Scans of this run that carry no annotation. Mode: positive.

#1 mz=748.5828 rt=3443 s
{184.013, 100}
{364.275, 18}
{385.289, 8}
{577.597, 5}
{605.637, 5}
{606.643, 5}
{607.648, 11}
{649.625, 5}
{650.628, 5}
{730.620, 4}

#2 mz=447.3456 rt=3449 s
{85.041, 27}
{99.009, 20}
{141.040, 80}
{148.924, 10}
{289.100, 100}
{307.170, 38}

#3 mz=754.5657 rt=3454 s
{267.322, 5}
{364.365, 83}
{365.372, 100}
{366.362, 49}
{389.425, 28}
{390.430, 55}
{391.402, 37}
{613.717, 16}
{694.717, 8}
{695.702, 9}
{711.663, 14}
{735.781, 12}
{736.745, 37}

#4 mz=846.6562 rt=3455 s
{184.072, 68}
{506.551, 5}
{507.267, 6}
{568.451, 84}
{569.494, 4}
{575.889, 5}
{612.591, 8}
{660.989, 10}
{661.801, 75}
{663.750, 6}
{664.548, 5}
{704.134, 7}
{704.778, 5}
{705.844, 100}
{764.714, 4}
{782.690, 5}
{784.816, 4}
{786.699, 9}
{787.726, 40}
{788.711, 84}
{800.803, 5}
{804.494, 4}
{808.822, 15}
{809.862, 9}
{811.047, 5}
{817.766, 10}
{828.747, 27}
{829.648, 9}

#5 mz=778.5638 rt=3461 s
{385.339, 20}
{386.361, 36}
{387.362, 22}
{389.432, 5}
{390.370, 14}
{392.387, 76}
{393.392, 100}
{394.372, 47}
{719.642, 8}
{759.727, 11}
{760.748, 32}

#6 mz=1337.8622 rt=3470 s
{499.427, 5}
{599.839, 5}
{630.874, 21}
{631.648, 5}
{733.615, 4}
{787.979, 4}
{801.595, 6}
{850.633, 4}
{895.345, 6}
{955.011, 36}
{969.991, 44}
{971.028, 40}
{971.959, 16}
{973.075, 19}
{974.207, 11}
{977.969, 13}
{1039.746, 6}
{1053.811, 7}
{1117.027, 43}
{1118.053, 7}
{1132.027, 7}
{1132.944, 9}
{1134.210, 100}
{1135.113, 16}
{1175.329, 5}
{1206.112, 10}
{1306.055, 14}
{1320.169, 71}

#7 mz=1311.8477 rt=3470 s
{425.234, 5}
{604.833, 27}
{606.609, 14}
{609.805, 7}
{622.770, 4}
{682.584, 7}
{690.455, 7}
{766.654, 20}
{786.786, 11}
{788.598, 8}
{825.949, 7}
{849.750, 6}
{929.028, 19}
{946.998, 12}
{971.524, 13}
{1091.027, 100}
{1109.121, 31}
{1150.135, 9}
{1254.093, 10}
{1294.097, 53}
{1295.230, 10}

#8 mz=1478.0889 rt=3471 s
{718.664, 93}
{732.757, 9}
{760.672, 100}
{774.787, 14}
{776.582, 8}
{943.854, 8}
{1419.265, 6}

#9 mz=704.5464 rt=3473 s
{95.085, 7}
{184.073, 65}
{266.285, 8}
{267.288, 9}
{313.272, 13}
{314.277, 20}
{315.280, 9}
{339.290, 48}
{340.293, 100}
{341.296, 54}
{364.260, 8}
{365.263, 11}
{366.266, 9}

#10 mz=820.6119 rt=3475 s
{184.029, 100}
{185.015, 21}
{186.018, 7}
{283.299, 30}
{550.456, 4}
{551.478, 10}
{552.537, 8}

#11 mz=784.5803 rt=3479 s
{183.997, 100}
{600.606, 7}
{723.778, 4}
{724.631, 33}
{725.630, 11}

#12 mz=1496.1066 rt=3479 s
{407.360, 5}
{653.747, 100}
{679.020, 5}
{720.494, 5}
{734.839, 42}
{735.710, 96}
{736.672, 32}
{748.661, 40}
{749.845, 12}
{755.594, 6}
{760.761, 19}
{761.800, 71}
{762.755, 25}
{775.804, 10}
{777.923, 5}
{778.634, 5}
{786.778, 9}
{793.265, 9}
{794.098, 18}
{794.778, 63}
{885.556, 6}
{918.630, 8}
{945.733, 5}
{995.163, 4}
{1453.032, 10}

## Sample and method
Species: Papio anubis
Instrument: LTQ Orbitrap Velos (Thermo Scientific)
Material: fetal cardiac tissue
Title: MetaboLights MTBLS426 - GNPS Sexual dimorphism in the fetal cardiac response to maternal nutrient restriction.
